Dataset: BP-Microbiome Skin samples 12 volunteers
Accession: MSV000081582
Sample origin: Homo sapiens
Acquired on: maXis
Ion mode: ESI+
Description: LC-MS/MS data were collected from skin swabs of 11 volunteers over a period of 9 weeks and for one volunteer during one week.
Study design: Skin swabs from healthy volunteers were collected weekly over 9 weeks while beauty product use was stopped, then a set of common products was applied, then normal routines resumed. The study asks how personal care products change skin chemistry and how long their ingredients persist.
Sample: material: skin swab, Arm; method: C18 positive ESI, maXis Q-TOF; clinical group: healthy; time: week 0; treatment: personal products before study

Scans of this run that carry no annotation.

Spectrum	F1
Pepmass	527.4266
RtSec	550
mass  intensity
527.4274  100
457.3209  13
233.1801  12
525.4093  12
252.8832  11
515.9153  11
450.4375  10
157.0847  10
246.1321  9
487.3647  9
89.0574  9
282.1316  9
524.3618  9
184.0627  9
253.2121  9
519.3980  9
172.0948  9
197.1105  9
311.2207  8
412.1794  8
252.1314  8
256.0194  8
310.8351  8
270.8079  8
384.3418  8
455.3661  8
482.7806  8
101.0806  7

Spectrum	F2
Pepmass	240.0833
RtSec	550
mass  intensity
240.0832  100
172.0967  88
120.9835  34
221.1188  29
80.9423  29
158.0679  29
173.1020  27
144.0997  24
182.8941  21
186.2240  20
172.0505  20
195.1477  18
201.1274  17
174.0983  11

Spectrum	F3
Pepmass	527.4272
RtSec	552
mass  intensity
527.4301  100
521.3574  25
524.3575  25
325.2529  23
184.8918  23
210.1121  23
186.1156  22
216.1076  21
176.1372  20
346.7791  20
158.9690  18
508.3623  18
147.1175  18
324.0064  18
510.4262  17
296.8575  17
440.1436  17
469.4515  17
133.0838  16
153.0916  16
184.9772  16
193.0292  16
200.0858  16
382.3298  16
401.1874  16
468.3495  16
268.0931  15
461.3035  15

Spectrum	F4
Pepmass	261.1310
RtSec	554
mass  intensity
261.1298  100
162.1048  15
221.1691  11
175.9550  10
201.0795  10
236.1401  9
222.8901  9
204.1128  8
183.2249  6
219.8790  4
192.8248  3
240.8402  2

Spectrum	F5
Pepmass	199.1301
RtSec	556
mass  intensity
199.1303  100
163.0552  33
148.9773  31
184.9834  28
137.9595  27
163.9881  27
179.9711  26
175.9576  21
123.1115  16
109.1459  3
122.0286  3

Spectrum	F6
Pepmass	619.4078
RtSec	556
mass  intensity
617.4282  100
619.4104  76
249.1853  50
212.0382  47
162.9714  42
377.2542  40
99.0779  39
175.1294  39
307.1012  38
309.2038  38
222.8811  37
543.4045  36
191.1746  36
394.3557  36
552.8945  36
611.9872  36
306.8174  35
617.3860  34
115.1106  33
583.3928  33
278.8786  33
297.2751  33
571.7833  33
383.7377  31
558.3112  31
398.3569  31
561.3969  30
184.8807  29

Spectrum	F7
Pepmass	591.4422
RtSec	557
mass  intensity
173.1522  100
115.1125  58
175.1315  38
591.4436  37
185.1289  36
231.1951  33
243.1767  31
272.1982  26
233.1729  25
589.4055  23
198.1220  21
451.0746  19
269.7115  19
270.7195  18
309.1339  18
589.8834  18
203.1369  17
97.0982  17
232.2006  16
571.9166  16
212.1715  16
437.8814  16
221.1158  15
115.1282  15
215.1236  15
313.2087  15
117.0897  15
100.1195  15

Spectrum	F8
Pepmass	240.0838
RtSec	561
mass  intensity
172.0971  100
240.0876  96
133.0838  71
158.0805  71
172.1315  57
115.1368  51
185.1081  48
174.0538  45
173.0978  41
152.0284  40
218.0583  40
80.9495  35
100.0718  35
87.0419  34
226.1430  33
96.9231  32
177.1279  32
88.0529  28
86.9706  27
171.9854  25
87.1097  16
149.1474  4
221.1131  4

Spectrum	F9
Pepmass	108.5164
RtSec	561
mass  intensity
88.0025  100
99.8611  34

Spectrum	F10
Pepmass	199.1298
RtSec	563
mass  intensity
199.1283  100
83.0212  35
141.9707  31
77.0275  30
183.7824  25
183.1469  22
134.9755  21
103.0730  17

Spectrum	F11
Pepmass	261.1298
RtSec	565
mass  intensity
261.1302  100
189.1000  17
101.0587  11
243.1072  9
203.0154  9
133.9591  9
136.0587  8
219.1283  7
203.9569  2
198.9263  1

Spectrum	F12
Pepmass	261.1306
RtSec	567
mass  intensity
261.1316  100
203.0267  14
184.0926  13
241.1491  13
90.9757  12
202.0958  10
186.1075  10
138.0952  9
243.1568  9
176.1135  8
218.0848  8
205.1339  7
245.1292  7
183.1148  3

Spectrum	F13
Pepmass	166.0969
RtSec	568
mass  intensity
166.0956  100
124.0869  34
107.0564  19
124.0420  16
149.0721  14
123.0895  13
125.0836  12
126.0694  10
120.9682  9
80.9459  8

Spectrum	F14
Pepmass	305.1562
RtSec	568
mass  intensity
305.1573  100
113.0580  42
265.8842  36
184.8863  32
270.0985  29
208.1141  28
186.0586  27
203.1710  25
289.2652  25
223.8707  23
118.9650  20

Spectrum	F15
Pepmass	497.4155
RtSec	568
mass  intensity
497.4189  100
226.9557  8
95.0863  8
431.0614  7
231.1417  6
494.3766  5
403.7837  5
494.0806  5
218.9221  5
327.1162  5
495.4102  5
271.3055  5
294.9425  5
353.2951  5
369.7896  5
433.2268  5
274.1419  5
347.0567  4
238.9559  4
186.1155  4
161.1899  4
301.1543  4
381.3352  4
268.1353  4
145.0870  4
239.1742  4
254.1004  4
401.3188  4

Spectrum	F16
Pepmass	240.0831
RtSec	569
mass  intensity
240.0842  100
172.0959  83
158.0790  29
194.0856  26
224.1205  22
171.9071  20
87.0410  19
173.0742  18
173.1370  10
225.1037  10
172.1496  7
80.9477  6

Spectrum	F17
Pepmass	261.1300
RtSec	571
mass  intensity
261.1324  100
155.8264  15
101.0585  11
90.9755  10
186.1098  9
200.1268  9
216.1336  9
203.0625  8
162.0870  8
248.1195  8
204.1274  8
243.0665  7
259.1331  5
173.1159  4
183.1844  1

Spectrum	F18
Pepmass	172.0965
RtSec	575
mass  intensity
172.0994  100
87.0429  97

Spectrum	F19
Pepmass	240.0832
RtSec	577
mass  intensity
172.0971  100
240.0802  87
158.0761  58
156.1295  47
90.9781  40
162.9057  27
137.1321  27
184.2005  24
227.1396  21
172.9410  17
176.9957  10

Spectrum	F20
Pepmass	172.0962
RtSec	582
mass  intensity
172.0956  100
115.9597  69

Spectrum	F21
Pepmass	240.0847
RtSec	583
mass  intensity
240.0812  100
90.9755  85
172.0946  70
82.9425  49
87.0448  40
186.2324  38
152.0997  38
194.0720  37
173.0972  32
115.9832  27
158.0756  15

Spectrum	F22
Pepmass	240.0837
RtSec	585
mass  intensity
172.0941  100
240.0844  68
119.0605  24
171.8212  23
158.0805  21
182.0724  21
180.0635  17
167.0446  17
220.9062  16
217.9966  15
90.9756  15
118.9607  14
98.1029  12
119.1386  12
201.1191  8

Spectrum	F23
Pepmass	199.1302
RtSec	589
mass  intensity
199.1291  100
132.9898  48
151.9892  44
141.0402  41
155.9755  39
134.9664  35
148.9775  24
105.0645  4

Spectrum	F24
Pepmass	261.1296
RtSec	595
mass  intensity
261.1307  100
167.0727  15
219.0662  13
203.1199  13
244.1650  12
175.0833  11
172.0870  10
247.1530  9

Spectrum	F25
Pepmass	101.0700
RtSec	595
mass  intensity
101.0715  100
82.9361  29

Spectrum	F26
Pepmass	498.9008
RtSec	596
mass  intensity
226.9526  100
158.9638  50
294.9398  21
362.9210  15
227.9523  13
90.9761  13
117.0647  10
497.2009  9
430.9109  9
215.0918  8
473.3188  8
252.8739  8
473.6528  8
116.1159  7
226.9884  7
497.2397  7
360.0719  7
497.3727  6
224.0880  6
106.9537  6
161.1496  6
498.9045  6
244.1093  6
87.0503  5
186.0288  5
248.9096  5
241.8225  5
441.9890  5

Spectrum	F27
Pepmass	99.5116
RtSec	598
mass  intensity
88.0222  100
97.0290  53
97.0089  45
79.0158  33
88.0024  28
98.0034  14
89.8621  13
87.0043  11
87.9558  8
96.9621  8
89.0011  8
89.0217  8
96.0055  8
91.0249  7

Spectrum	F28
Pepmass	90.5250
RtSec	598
mass  intensity
88.0229  100
79.0172  89
82.0189  14
82.0351  13
82.9686  8

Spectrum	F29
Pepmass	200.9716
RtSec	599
mass  intensity
200.9723  100
141.9360  56
177.9560  42
155.9758  41
182.9652  35
96.9347  35
156.9777  31
159.9424  29
176.9695  29
137.9633  29
141.9729  22
159.9689  20
158.9653  19
95.0842  17
185.0943  17
146.9605  16
198.0436  14
97.9473  14
115.9936  14
133.9887  14
169.9524  14
180.9847  14
198.1387  14
108.9425  14
174.9885  14
179.9566  14
117.9369  13
160.9424  13

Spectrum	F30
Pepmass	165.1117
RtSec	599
mass  intensity
124.0857  100
165.1089  91
146.0006  70
84.9577  69
137.9665  68
143.9980  68
118.9671  65
152.9832  65
82.0459  64
125.9856  63
159.9654  63
162.0059  60
123.9577  59
131.9805  58
140.9432  58
148.0833  58
126.9793  57
105.8973  53
89.9356  50
107.0604  49
136.9713  49
101.9839  47
158.9713  46
81.0657  44
129.9762  44
125.9621  43
118.9389  42
129.9308  42

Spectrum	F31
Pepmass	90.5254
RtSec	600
mass  intensity
88.0230  100
79.0178  47
86.9055  11
87.0038  11
84.9229  10
74.9427  9
88.0024  7
77.9917  6

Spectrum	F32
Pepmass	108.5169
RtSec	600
mass  intensity
87.0027  100
98.0136  74
96.0073  66
90.9484  32
106.0385  27
86.0035  27
88.0247  23
99.0114  23
89.0085  22
100.0127  22
89.9612  17
81.9361  17
95.0125  10
95.1230  6

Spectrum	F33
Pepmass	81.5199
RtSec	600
mass  intensity
79.0175  100
